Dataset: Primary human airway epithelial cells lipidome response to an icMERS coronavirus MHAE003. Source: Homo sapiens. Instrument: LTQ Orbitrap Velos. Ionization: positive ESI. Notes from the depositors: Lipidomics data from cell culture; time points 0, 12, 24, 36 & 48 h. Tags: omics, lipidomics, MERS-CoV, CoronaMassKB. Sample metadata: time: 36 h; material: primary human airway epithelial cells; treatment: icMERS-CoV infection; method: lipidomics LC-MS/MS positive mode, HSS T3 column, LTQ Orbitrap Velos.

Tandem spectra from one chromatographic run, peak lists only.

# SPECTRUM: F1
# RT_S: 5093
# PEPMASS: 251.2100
"m/z","rel_int"
"98.135","7"
"123.120","4"
"139.119","18"
"149.153","3"
"153.179","12"
"154.136","100"
"154.989","7"
"168.211","2"
"169.197","2"
"175.197","4"
"178.140","2"
"179.216","22"
"191.200","19"
"193.227","14"
"194.221","30"
"195.190","4"
"209.141","7"
"215.241","9"
"223.256","3"
"233.246","50"
"234.207","21"
$$$$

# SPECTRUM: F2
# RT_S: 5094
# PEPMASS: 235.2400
"m/z","rel_int"
"95.119","5"
"99.958","3"
"103.094","3"
"113.088","3"
"122.133","2"
"136.168","22"
"138.174","100"
"139.134","6"
"153.185","22"
"153.938","3"
"159.168","3"
"173.204","3"
"178.165","97"
"193.223","66"
"194.230","4"
"194.910","2"
$$$$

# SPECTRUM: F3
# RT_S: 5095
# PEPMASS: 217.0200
"m/z","rel_int"
"110.059","10"
"119.132","4"
"123.996","19"
"126.139","4"
"127.136","13"
"128.162","4"
"138.142","4"
"141.180","22"
"142.938","18"
"145.059","12"
"148.175","3"
"156.175","29"
"158.135","94"
"159.100","10"
"173.209","51"
"174.208","26"
"175.215","25"
"176.116","47"
"183.189","4"
"184.192","3"
"198.219","73"
"199.248","100"
$$$$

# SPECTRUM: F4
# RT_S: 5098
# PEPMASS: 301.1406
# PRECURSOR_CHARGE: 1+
"m/z","rel_int"
"109.144","8"
"139.114","4"
"175.193","7"
"185.206","8"
"203.205","6"
"209.180","10"
"244.295","27"
"245.245","6"
"255.314","9"
"259.253","6"
"281.273","3"
"283.308","100"
"285.091","4"
$$$$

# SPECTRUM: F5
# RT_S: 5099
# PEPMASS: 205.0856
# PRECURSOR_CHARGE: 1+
"m/z","rel_int"
"60.078","4"
"105.144","7"
"133.141","5"
"141.150","2"
"146.032","3"
"148.022","11"
"149.115","96"
"149.957","6"
"163.168","100"
"187.219","63"
"188.185","14"
"198.035","14"
$$$$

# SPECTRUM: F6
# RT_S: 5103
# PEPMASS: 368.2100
"m/z","rel_int"
"114.937","3"
"153.199","7"
"175.197","2"
"194.168","5"
"195.169","4"
"201.248","2"
"233.297","5"
"237.187","3"
"264.196","3"
"282.241","4"
"287.303","2"
"294.348","4"
"305.282","6"
"307.851","4"
"309.364","9"
"311.356","7"
"312.356","3"
"333.758","7"
"336.254","2"
"350.385","100"
$$$$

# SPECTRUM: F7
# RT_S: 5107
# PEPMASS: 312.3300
"m/z","rel_int"
"136.177","10"
"166.197","23"
"172.168","6"
"197.110","8"
"198.870","16"
"227.107","100"
"228.063","20"
"230.221","6"
"239.301","18"
"240.075","8"
"251.253","11"
"253.313","42"
"267.263","35"
"269.832","25"
"281.315","6"
"293.239","10"
$$$$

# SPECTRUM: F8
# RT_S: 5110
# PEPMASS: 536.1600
"m/z","rel_int"
"149.045","38"
"167.055","14"
"221.084","9"
"223.063","10"
"239.094","6"
"281.051","54"
"299.062","100"
"302.908","5"
"320.919","9"
"322.915","4"
"341.017","7"
"344.976","14"
"358.844","6"
"359.028","15"
"415.036","53"
"417.857","26"
"433.849","3"
"434.858","4"
"451.863","8"
"476.757","6"
"476.870","58"
"503.106","9"
$$$$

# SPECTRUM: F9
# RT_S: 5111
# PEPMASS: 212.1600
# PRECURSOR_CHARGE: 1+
"m/z","rel_int"
"137.182","6"
"141.172","8"
"155.180","71"
"156.024","23"
"174.051","2"
"179.108","9"
"194.184","100"
$$$$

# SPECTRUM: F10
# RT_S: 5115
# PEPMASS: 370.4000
"m/z","rel_int"
"195.180","11"
"213.066","9"
"241.280","9"
"274.243","11"
"283.865","12"
"285.053","46"
"286.152","18"
"286.980","21"
"289.174","11"
"295.247","39"
"298.333","11"
"310.350","92"
"311.344","42"
"312.318","58"
"313.268","12"
"325.313","10"
"326.367","10"
"328.382","18"
"329.267","46"
"353.375","100"
"354.269","16"
"363.166","9"
$$$$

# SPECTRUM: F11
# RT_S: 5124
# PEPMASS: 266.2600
"m/z","rel_int"
"112.143","16"
"151.181","100"
"169.007","93"
"170.147","32"
"177.131","14"
"195.986","14"
"204.247","8"
"205.157","9"
"219.256","11"
"221.264","10"
"230.224","18"
"250.199","25"
$$$$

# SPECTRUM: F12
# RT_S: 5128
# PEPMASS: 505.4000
"m/z","rel_int"
"196.964","19"
"281.264","25"
"283.184","31"
"319.336","20"
"333.369","35"
"343.285","26"
"389.269","30"
"419.336","19"
"420.305","43"
"443.496","29"
"445.352","65"
"446.195","29"
"447.361","75"
"448.352","33"
"449.480","21"
"459.862","27"
"463.327","39"
"469.568","49"
"477.573","26"
"488.503","100"
"489.292","43"
"497.140","51"
$$$$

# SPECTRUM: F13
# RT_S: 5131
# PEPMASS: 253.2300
"m/z","rel_int"
"140.187","18"
"153.191","22"
"156.141","7"
"156.913","4"
"182.174","8"
"193.183","10"
"196.251","100"
"211.165","14"
"211.910","2"
$$$$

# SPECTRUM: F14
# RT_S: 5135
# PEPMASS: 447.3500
"m/z","rel_int"
"141.158","70"
"149.192","7"
"167.171","2"
"195.159","2"
"289.172","100"
"289.840","7"
"307.342","32"
"321.381","3"
"343.310","3"
"362.302","6"
"363.264","5"
"371.408","3"
"375.422","3"
"387.288","9"
"388.058","3"
"389.343","11"
"405.281","3"
"412.309","3"
"429.452","21"
"430.417","13"
"431.307","40"
"438.766","4"
$$$$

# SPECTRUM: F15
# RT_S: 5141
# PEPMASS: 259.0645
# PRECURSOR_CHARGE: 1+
"m/z","rel_int"
"117.013","3"
"133.048","3"
"141.177","11"
"152.043","3"
"159.178","5"
"161.145","3"
"162.184","100"
"163.166","7"
"169.175","6"
"173.203","5"
"185.225","57"
"200.235","22"
"201.112","22"
"202.227","16"
"214.266","6"
"217.250","14"
"218.229","3"
"229.269","44"
"240.227","11"
"241.296","64"
"242.201","19"
$$$$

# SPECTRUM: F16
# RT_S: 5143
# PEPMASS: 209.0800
"m/z","rel_int"
"126.157","3"
"149.106","69"
"151.175","9"
"152.161","22"
"153.137","5"
"163.143","7"
"165.160","5"
"167.114","34"
"190.205","4"
"191.125","100"
"192.230","7"
$$$$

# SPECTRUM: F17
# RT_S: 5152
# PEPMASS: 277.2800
"m/z","rel_int"
"105.045","4"
"133.009","12"
"137.182","8"
"141.143","11"
"146.983","17"
"151.084","10"
"163.186","13"
"170.017","8"
"179.229","9"
"181.165","6"
"203.209","30"
"215.256","9"
"233.247","10"
"234.295","5"
"235.273","26"
"236.168","9"
"245.231","4"
"250.250","4"
"257.983","4"
"259.302","100"
"260.318","28"
"261.251","8"
$$$$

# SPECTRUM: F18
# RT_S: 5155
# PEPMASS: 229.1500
"m/z","rel_int"
"155.197","2"
"169.194","100"
"171.162","29"
"171.899","2"
"211.194","75"
"212.227","7"
$$$$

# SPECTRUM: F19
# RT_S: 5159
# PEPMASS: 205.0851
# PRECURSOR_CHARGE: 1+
"m/z","rel_int"
"74.093","3"
"96.854","5"
"121.157","12"
"124.864","4"
"147.122","5"
"149.183","100"
"163.003","40"
"164.109","28"
"168.812","4"
"201.125","3"
$$$$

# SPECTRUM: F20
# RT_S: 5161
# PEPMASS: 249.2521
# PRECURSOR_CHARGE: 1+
"m/z","rel_int"
"132.154","100"
"189.209","3"
$$$$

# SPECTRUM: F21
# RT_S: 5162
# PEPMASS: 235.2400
"m/z","rel_int"
"95.106","2"
"113.135","9"
"119.025","5"
"135.151","8"
"136.161","25"
"138.126","83"
"138.909","9"
"150.841","7"
"153.165","28"
"161.157","2"
"165.194","12"
"173.112","8"
"176.194","15"
"179.225","10"
"191.211","4"
"193.213","69"
"195.060","4"
"217.214","100"
$$$$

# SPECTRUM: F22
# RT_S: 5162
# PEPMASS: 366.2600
"m/z","rel_int"
"103.044","26"
"109.910","26"
"122.916","26"
"123.117","30"
"152.811","23"
"154.120","100"
"179.115","24"
"229.951","24"
"251.960","26"
"284.296","35"
"308.325","32"
"348.270","23"
"348.313","33"
$$$$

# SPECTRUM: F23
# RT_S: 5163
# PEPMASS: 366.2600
"m/z","rel_int"
"138.054","6"
"140.091","6"
"218.277","6"
"225.177","8"
"240.244","10"
"253.210","5"
"262.221","7"
"269.208","7"
"281.101","10"
"282.224","10"
"303.337","6"
"306.279","28"
"307.337","11"
"308.359","8"
"309.229","22"
"322.290","6"
"324.369","16"
"338.316","6"
"348.401","100"
"349.345","41"
"350.216","7"
"361.166","7"
$$$$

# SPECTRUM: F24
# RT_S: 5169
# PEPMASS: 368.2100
"m/z","rel_int"
"132.155","100"
"132.929","5"
"283.311","2"
"310.384","4"
"332.250","2"
"351.400","8"
$$$$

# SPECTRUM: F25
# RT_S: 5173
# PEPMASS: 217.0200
"m/z","rel_int"
"95.128","7"
"110.981","9"
"112.141","9"
"128.017","4"
"135.160","10"
"138.139","19"
"139.101","4"
"142.161","8"
"158.009","95"
"158.966","23"
"160.060","7"
"171.159","9"
"176.111","100"
"176.933","5"
"181.233","6"
"189.174","18"
"200.234","61"
$$$$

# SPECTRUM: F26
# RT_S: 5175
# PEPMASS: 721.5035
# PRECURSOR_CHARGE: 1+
"m/z","rel_int"
"184.115","49"
"356.801","14"
"469.549","15"
"533.604","21"
"536.645","17"
"580.835","21"
"595.585","50"
"597.759","40"
"604.064","14"
"623.868","16"
"636.430","41"
"658.267","13"
"661.107","20"
"661.857","34"
"663.058","24"
"663.774","43"
"677.083","17"
"678.764","16"
"686.244","21"
"702.772","33"
"703.765","100"
"704.672","40"
$$$$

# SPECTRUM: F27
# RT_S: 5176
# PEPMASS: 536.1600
"m/z","rel_int"
"149.045","36"
"167.055","13"
"221.084","8"
"223.063","8"
"239.095","6"
"281.051","49"
"299.061","92"
"302.908","8"
"320.919","16"
"322.914","7"
"341.017","5"
"344.975","11"
"358.843","10"
"359.028","15"
"415.036","46"
"417.857","41"
"433.851","6"
"434.860","9"
"451.862","12"
"476.870","100"
"494.881","5"
"503.107","9"
$$$$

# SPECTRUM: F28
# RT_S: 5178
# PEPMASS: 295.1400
"m/z","rel_int"
"94.995","4"
"150.908","9"
"179.210","6"
"180.221","73"
"182.235","27"
"184.074","6"
"196.227","62"
"197.251","21"
"206.092","3"
"209.227","3"
"213.256","3"
"221.248","14"
"235.289","14"
"239.270","10"
"247.260","3"
"249.289","7"
"251.225","6"
"253.259","8"
"259.301","25"
"278.334","100"
"279.167","8"
$$$$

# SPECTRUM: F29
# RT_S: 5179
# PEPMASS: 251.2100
"m/z","rel_int"
"125.065","3"
"125.936","3"
"138.130","17"
"139.121","30"
"151.195","6"
"166.210","5"
"175.212","10"
"180.154","25"
"181.082","8"
"187.226","3"
"192.171","9"
"193.243","27"
"194.229","90"
"195.235","9"
"209.204","14"
"210.197","2"
"233.271","100"
"234.281","62"
$$$$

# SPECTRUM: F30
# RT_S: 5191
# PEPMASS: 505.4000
"m/z","rel_int"
"123.096","17"
"171.125","12"
"197.207","24"
"297.152","13"
"315.078","15"
"387.439","14"
"407.664","23"
"410.419","16"
"420.338","43"
"421.048","41"
"421.662","12"
"429.503","14"
"447.413","58"
"459.795","20"
"461.414","15"
"463.451","25"
"469.476","13"
"476.795","26"
"486.676","17"
"488.547","99"
"489.282","40"
"496.944","100"
$$$$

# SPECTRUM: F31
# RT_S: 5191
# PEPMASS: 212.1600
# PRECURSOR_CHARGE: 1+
"m/z","rel_int"
"89.999","2"
"100.117","26"
"108.002","5"
"137.171","3"
"141.908","3"
"154.190","100"
"155.193","74"
"156.112","11"
"163.079","2"
"166.214","10"
"167.206","4"
"168.130","2"
"169.120","7"
"171.075","2"
"190.207","2"
"192.156","2"
"194.236","52"
"196.000","5"
"207.768","3"
$$$$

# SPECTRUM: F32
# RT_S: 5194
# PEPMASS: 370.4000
"m/z","rel_int"
"128.129","10"
"134.099","9"
"195.225","14"
"227.254","25"
"254.195","8"
"282.175","11"
"283.246","7"
"285.147","63"
"286.111","8"
"289.220","11"
"293.332","9"
"295.134","13"
"296.178","7"
"309.366","13"
"310.318","55"
"311.251","25"
"312.147","32"
"329.275","25"
"329.916","11"
"334.370","12"
"350.427","11"
"353.427","100"
$$$$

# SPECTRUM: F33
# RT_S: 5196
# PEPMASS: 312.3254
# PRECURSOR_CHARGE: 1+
"m/z","rel_int"
"138.033","15"
"183.176","15"
"191.868","18"
"193.961","7"
"198.228","8"
"214.214","10"
"214.949","9"
"227.203","100"
"235.282","12"
"237.278","23"
"238.231","18"
"243.270","9"
"252.215","81"
"253.262","45"
"256.321","8"
"267.133","7"
"269.261","16"
"280.300","16"
"281.328","12"
"304.007","7"
$$$$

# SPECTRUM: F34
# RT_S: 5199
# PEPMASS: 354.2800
"m/z","rel_int"
"103.106","100"
"118.144","41"
"175.175","77"
"335.211","3"
"336.398","16"
"337.331","50"
$$$$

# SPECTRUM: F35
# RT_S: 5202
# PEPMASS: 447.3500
"m/z","rel_int"
"85.120","10"
"141.142","56"
"149.095","5"
"233.239","3"
"275.198","4"
"286.910","2"
"288.341","10"
"289.279","100"
"306.687","3"
"307.323","30"
"329.342","2"
"362.183","6"
"363.074","2"
"387.410","4"
"389.423","9"
"390.325","2"
"403.308","2"
"411.339","3"
"430.376","16"
"431.263","46"
"432.091","2"
"438.984","4"
$$$$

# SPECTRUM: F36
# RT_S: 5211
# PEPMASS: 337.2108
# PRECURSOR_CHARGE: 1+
"m/z","rel_int"
"139.004","3"
"149.156","4"
"153.160","3"
"163.083","4"
"179.040","10"
"211.250","5"
"220.192","4"
"225.222","3"
"231.285","3"
"237.281","10"
"249.262","8"
"252.121","3"
"253.099","9"
"255.299","5"
"263.274","5"
"277.327","25"
"280.299","7"
"293.236","8"
"295.331","5"
"303.341","3"
"319.337","100"
"320.359","22"
$$$$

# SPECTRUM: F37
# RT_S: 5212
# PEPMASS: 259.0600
"m/z","rel_int"
"121.117","6"
"129.048","10"
"133.158","3"
"142.179","3"
"145.178","5"
"151.045","3"
"151.971","11"
"157.206","6"
"159.195","5"
"162.944","6"
"183.231","3"
"185.142","100"
"186.050","5"
"196.941","7"
"200.162","20"
"200.979","22"
"214.012","4"
"217.272","43"
"218.244","6"
"225.119","4"
"234.957","3"
"241.263","74"
$$$$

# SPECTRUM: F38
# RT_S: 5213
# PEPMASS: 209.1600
"m/z","rel_int"
"123.112","2"
"133.002","2"
"149.037","78"
"149.926","5"
"166.975","46"
"168.039","5"
"190.209","10"
"191.190","100"
"192.041","11"
$$$$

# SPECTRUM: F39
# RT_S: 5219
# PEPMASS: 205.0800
"m/z","rel_int"
"101.888","25"
"110.960","26"
"110.968","23"
"120.966","61"
"148.112","54"
"163.013","100"
"188.142","50"
"198.064","25"
$$$$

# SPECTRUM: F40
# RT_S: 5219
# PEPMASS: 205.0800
"m/z","rel_int"
"146.945","9"
"149.106","100"
"152.068","3"
"162.207","5"
"163.157","80"
"164.170","11"
"164.981","2"
"168.917","7"
"176.193","3"
"176.998","6"
"180.908","3"
"190.045","15"
"195.916","6"
$$$$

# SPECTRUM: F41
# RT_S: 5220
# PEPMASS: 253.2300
"m/z","rel_int"
"99.038","4"
"108.033","4"
"113.045","7"
"133.152","3"
"138.181","100"
"142.122","9"
"142.956","4"
"179.216","3"
"181.981","14"
"193.154","5"
"195.251","18"
"196.982","2"
"203.888","3"
"207.259","8"
"211.083","25"
"211.844","7"
"217.996","3"
"237.167","5"
$$$$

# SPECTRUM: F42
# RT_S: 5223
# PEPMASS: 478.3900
"m/z","rel_int"
"97.101","3"
"102.128","5"
"109.101","3"
"167.993","4"
"263.900","3"
"281.914","2"
"304.904","13"
"322.914","32"
"360.838","28"
"393.162","2"
"418.856","12"
"419.852","100"
"437.864","2"
$$$$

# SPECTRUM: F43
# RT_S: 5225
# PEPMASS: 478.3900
"m/z","rel_int"
"110.938","9"
"347.344","6"
"352.323","6"
"357.286","10"
"359.667","6"
"362.304","8"
"393.265","37"
"394.293","20"
"406.489","6"
"415.505","6"
"418.681","26"
"420.485","25"
"421.513","19"
"422.462","7"
"433.758","8"
"435.498","13"
"436.442","8"
"442.544","17"
"460.542","100"
"461.461","96"
"462.481","10"
"470.189","6"
$$$$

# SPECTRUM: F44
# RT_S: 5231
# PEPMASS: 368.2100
"m/z","rel_int"
"102.981","18"
"140.180","18"
"193.112","18"
"197.077","18"
"226.058","13"
"228.261","16"
"237.198","15"
"242.274","25"
"283.197","37"
"305.220","21"
"306.349","23"
"308.139","100"
"309.245","59"
"310.222","49"
"313.874","17"
"323.400","47"
"324.392","29"
"325.289","20"
"327.106","23"
"336.402","20"
"352.308","16"
"360.100","43"
$$$$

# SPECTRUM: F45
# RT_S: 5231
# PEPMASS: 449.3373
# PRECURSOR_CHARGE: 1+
"m/z","rel_int"
"95.086","43"
"111.118","65"
"122.085","36"
"123.117","72"
"138.001","56"
"151.112","51"
"168.072","44"
"179.026","100"
"283.036","42"
"299.923","45"
"325.405","41"
"391.883","40"
$$$$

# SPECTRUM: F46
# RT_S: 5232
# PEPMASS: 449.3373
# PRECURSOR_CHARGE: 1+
"m/z","rel_int"
"123.136","4"
"124.864","4"
"179.161","4"
"303.362","6"
"333.311","4"
"337.342","8"
"361.664","6"
"363.851","15"
"365.353","6"
"367.150","4"
"371.222","4"
"386.274","11"
"389.405","32"
"390.397","6"
"391.346","25"
"392.386","8"
"393.394","6"
"403.451","14"
"413.360","14"
"431.504","100"
"432.512","30"
"433.410","8"
$$$$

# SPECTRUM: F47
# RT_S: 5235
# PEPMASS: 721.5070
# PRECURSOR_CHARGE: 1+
"m/z","rel_int"
"92.930","2"
"95.084","3"
"115.105","2"
"122.069","2"
"184.073","100"
"185.077","7"
"215.109","2"
"247.264","3"
"262.084","2"
"327.089","3"
"331.725","2"
"378.010","2"
"408.147","3"
"414.069","3"
"469.197","5"
"489.859","3"
"497.439","3"
"556.337","2"
"595.331","6"
"607.256","2"
"645.663","2"
"668.317","2"
$$$$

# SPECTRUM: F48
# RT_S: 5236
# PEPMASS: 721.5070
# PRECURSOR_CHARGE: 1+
"m/z","rel_int"
"184.214","31"
"533.624","15"
"575.846","16"
"580.876","15"
"595.663","31"
"597.751","18"
"636.714","34"
"637.555","10"
"639.693","14"
"660.653","11"
"661.649","44"
"662.742","14"
"663.764","22"
"676.586","10"
"677.456","19"
"678.635","13"
"679.922","15"
"685.834","21"
"691.226","11"
"703.105","33"
"703.859","100"
"704.916","44"
$$$$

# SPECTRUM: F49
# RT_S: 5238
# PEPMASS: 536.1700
"m/z","rel_int"
"149.045","37"
"167.055","15"
"221.084","9"
"223.063","10"
"239.095","7"
"281.051","54"
"299.062","100"
"302.909","6"
"320.920","11"
"322.915","5"
"341.018","7"
"344.976","12"
"358.844","6"
"359.029","14"
"415.037","51"
"417.857","30"
"433.851","4"
"434.860","5"
"451.863","9"
"476.759","5"
"476.870","64"
"503.107","8"
$$$$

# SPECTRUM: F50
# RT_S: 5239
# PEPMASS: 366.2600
"m/z","rel_int"
"95.085","26"
"108.002","20"
"129.108","20"
"154.120","100"
"154.853","23"
"164.106","26"
"194.904","22"
"196.131","20"
"237.146","22"
"256.939","21"
"266.984","28"
"268.302","31"
"277.121","22"
"281.115","27"
"298.782","21"
"300.090","20"
"348.214","39"
"348.292","27"
$$$$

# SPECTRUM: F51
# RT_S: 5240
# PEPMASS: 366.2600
"m/z","rel_int"
"123.153","4"
"135.060","3"
"189.147","4"
"197.110","16"
"225.278","4"
"227.186","3"
"233.259","5"
"249.312","10"
"250.232","6"
"262.280","3"
"263.278","5"
"278.327","5"
"281.278","7"
"282.303","12"
"289.703","3"
"293.745","10"
"307.304","5"
"309.302","24"
"310.339","7"
"324.387","16"
"348.401","100"
$$$$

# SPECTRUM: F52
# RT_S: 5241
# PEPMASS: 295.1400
"m/z","rel_int"
"156.205","72"
"171.200","39"
"182.143","100"
"197.064","40"
"208.010","36"
"221.254","52"
"231.161","22"
"236.182","54"
"253.276","27"
"279.210","44"
$$$$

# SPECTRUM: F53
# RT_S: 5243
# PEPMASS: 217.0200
"m/z","rel_int"
"99.134","2"
"110.076","4"
"113.094","10"
"114.088","6"
"115.107","13"
"125.142","7"
"143.058","18"
"156.101","20"
"157.054","97"
"158.068","53"
"159.068","27"
"169.200","4"
"176.184","66"
"181.233","8"
"195.213","4"
"199.186","100"
"200.210","18"
"208.192","3"
$$$$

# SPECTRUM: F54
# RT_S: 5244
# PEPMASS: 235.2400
"m/z","rel_int"
"97.120","3"
"132.177","45"
"137.171","6"
"138.181","100"
"139.171","10"
"149.108","2"
"158.200","4"
"161.133","2"
"163.180","5"
"164.110","3"
"173.130","3"
"193.176","92"
"194.048","5"
"207.229","17"
"207.840","2"
"216.250","2"
$$$$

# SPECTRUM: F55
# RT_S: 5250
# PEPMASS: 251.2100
"m/z","rel_int"
"108.111","2"
"135.180","3"
"151.169","2"
"154.189","100"
"154.972","8"
"163.101","2"
"165.126","2"
"191.243","18"
"192.207","4"
"233.237","46"
"234.221","22"
$$$$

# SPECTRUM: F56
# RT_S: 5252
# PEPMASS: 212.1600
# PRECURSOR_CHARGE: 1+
"m/z","rel_int"
"59.923","3"
"72.045","7"
"116.144","2"
"126.145","75"
"127.028","8"
"132.853","4"
"136.092","5"
"140.104","100"
"141.041","20"
"153.200","42"
"155.189","85"
"168.007","4"
"182.233","4"
"193.025","4"
"194.248","79"
"205.099","3"
$$$$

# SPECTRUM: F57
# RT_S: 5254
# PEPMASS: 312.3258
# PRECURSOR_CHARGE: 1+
"m/z","rel_int"
"111.033","4"
"158.139","3"
"182.201","15"
"189.198","3"
"202.088","8"
"207.997","6"
"226.214","6"
"227.213","87"
"237.952","12"
"240.159","33"
"255.961","9"
"266.300","12"
"271.342","4"
"279.345","10"
"294.349","100"
$$$$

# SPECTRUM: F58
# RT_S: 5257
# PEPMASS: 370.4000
"m/z","rel_int"
"86.121","7"
"121.063","8"
"133.115","16"
"229.185","12"
"254.828","8"
"268.907","9"
"282.324","15"
"283.234","8"
"285.121","52"
"295.215","12"
"311.302","13"
"312.210","32"
"313.255","16"
"318.379","9"
"328.326","27"
"329.149","52"
"334.397","21"
"338.369","9"
"342.331","20"
"353.282","100"
"354.078","12"
"356.249","13"
$$$$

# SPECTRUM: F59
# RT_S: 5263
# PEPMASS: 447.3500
"m/z","rel_int"
"85.091","12"
"99.105","13"
"140.140","3"
"142.041","3"
"149.100","7"
"235.291","8"
"287.746","4"
"289.171","100"
"290.263","4"
"307.307","37"
"331.396","2"
"343.347","3"
"362.149","7"
"363.356","5"
"375.690","3"
"387.252","13"
"388.409","7"
"389.331","8"
"401.420","2"
"429.406","27"
"430.322","19"
"431.274","44"
$$$$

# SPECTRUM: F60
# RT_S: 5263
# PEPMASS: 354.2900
"m/z","rel_int"
"103.099","100"
"118.148","39"
"175.132","75"
"294.362","2"
"295.320","2"
"296.360","2"
"335.315","3"
"337.343","45"
$$$$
